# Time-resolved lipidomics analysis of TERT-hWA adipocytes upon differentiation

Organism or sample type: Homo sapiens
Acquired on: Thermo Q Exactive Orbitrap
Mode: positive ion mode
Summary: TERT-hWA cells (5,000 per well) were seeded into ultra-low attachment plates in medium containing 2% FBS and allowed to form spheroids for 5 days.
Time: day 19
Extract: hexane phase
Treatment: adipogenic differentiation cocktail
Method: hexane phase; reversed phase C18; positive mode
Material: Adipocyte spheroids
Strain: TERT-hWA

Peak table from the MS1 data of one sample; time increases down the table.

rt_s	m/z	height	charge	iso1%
1904	497.398	6.3e4	-	-
1904	568.325	5.6e4	-	-
1904	258.170	5.3e4	-	-
1904	752.792	5.0e4	-	-
1904	317.136	4.8e4	-	-
1904	674.775	4.3e4	-	-
1907	344.866	1.4e5	-	-
1907	284.994	1.2e5	-	-
1907	327.142	7.4e4	-	-
1907	332.897	7.2e4	-	-
1907	335.256	6.0e4	-	-
1907	604.791	5.7e4	-	-
1907	297.131	5.2e4	-	-
1907	594.602	4.9e4	-	-
1907	406.786	4.8e4	-	-
1910	342.869	2.3e5	-	-
1910	369.888	1.7e5	-	-
1910	480.841	1.5e5	-	-
1910	311.147	8.9e4	-	-
1910	288.181	7.0e4	-	-
1910	283.116	6.2e4	-	-
1910	281.136	6.0e4	-	-
1910	738.825	5.1e4	-	-
1912	343.173	4.5e4	-	-
1912	291.194	4.4e4	-	-
1912	368.425	4.3e4	-	-
1915	567.322	1.4e5	-	-
1915	588.553	6.3e4	-	-
1915	325.292	4.4e4	-	-
1918	349.060	1.2e5	-	-
1918	313.162	8.8e4	-	-
1918	458.844	4.3e4	-	-
1920	685.437	2.0e5	-	-
1920	336.129	1.9e5	-	-
1920	288.225	8.8e4	-	-
1920	480.158	6.3e4	-	-
1920	319.284	5.6e4	-	-
1920	536.860	5.0e4	-	-
1920	748.854	4.9e4	-	-
1923	385.235	7.2e4	-	-
1923	341.158	7.1e4	-	-
1923	311.220	5.2e4	-	-
1923	468.873	4.9e4	-	-
1923	548.376	4.9e4	-	-
1923	293.136	4.9e4	-	-
1923	553.198	4.5e4	-	-
1923	555.177	4.4e4	-	-
1926	478.844	2.2e5	-	-
1926	400.828	9.1e4	-	-
1926	385.154	6.8e4	-	-
1926	339.142	6.3e4	-	-
1928	394.301	8.4e4	-	-
1928	253.142	8.1e4	-	-
1928	538.800	6.7e4	-	-
1928	368.265	5.6e4	-	-
1928	330.170	5.3e4	-	-
1928	410.940	5.2e4	-	-
1928	519.361	4.0e4	-	-
1931	410.857	2.7e5	-	-
1931	469.330	1.4e5	-	-
1931	267.158	1.1e5	-	-
1931	352.983	7.6e4	-	-
1931	439.872	5.9e4	-	-
1931	773.276	4.8e4	-	-
1934	309.204	2.8e5	-	-
1934	546.832	1.6e5	-	-
1934	292.285	1.2e5	-	-
1934	325.199	6.2e4	-	-
1934	560.522	5.5e4	-	-
1934	389.346	4.9e4	-	-
1936	466.876	1.6e5	-	-
1936	384.208	9.8e4	-	-
1936	616.816	8.7e4	-	-
1936	422.290	5.7e4	-	-
1936	493.894	5.6e4	-	-
1936	309.131	5.0e4	-	-
1936	463.131	5.0e4	-	-
1936	507.860	4.3e4	-	-
1939	412.854	1.9e5	-	-
1939	335.175	1.1e5	-	-
1939	672.778	5.3e4	-	-
1939	751.563	5.2e4	-	-
1939	300.217	4.6e4	-	-
1939	326.342	4.2e4	-	-
1941	281.173	1.6e5	-	-
1941	559.518	1.4e5	-	-
1941	818.781	6.6e4	-	-
1941	289.178	5.3e4	-	-
1941	320.243	4.9e4	-	-
1944	437.876	1.8e5	-	-
1944	283.152	1.0e5	-	-
1944	750.794	8.7e4	-	-
1944	255.121	6.4e4	-	-
1944	274.189	5.2e4	-	-
1947	269.210	1.5e5	-	-
1947	587.549	1.5e5	-	-
1947	481.285	1.1e5	-	-
1947	573.851	1.1e5	-	-
1947	329.158	8.2e4	-	-
1947	495.835	8.0e4	-	-
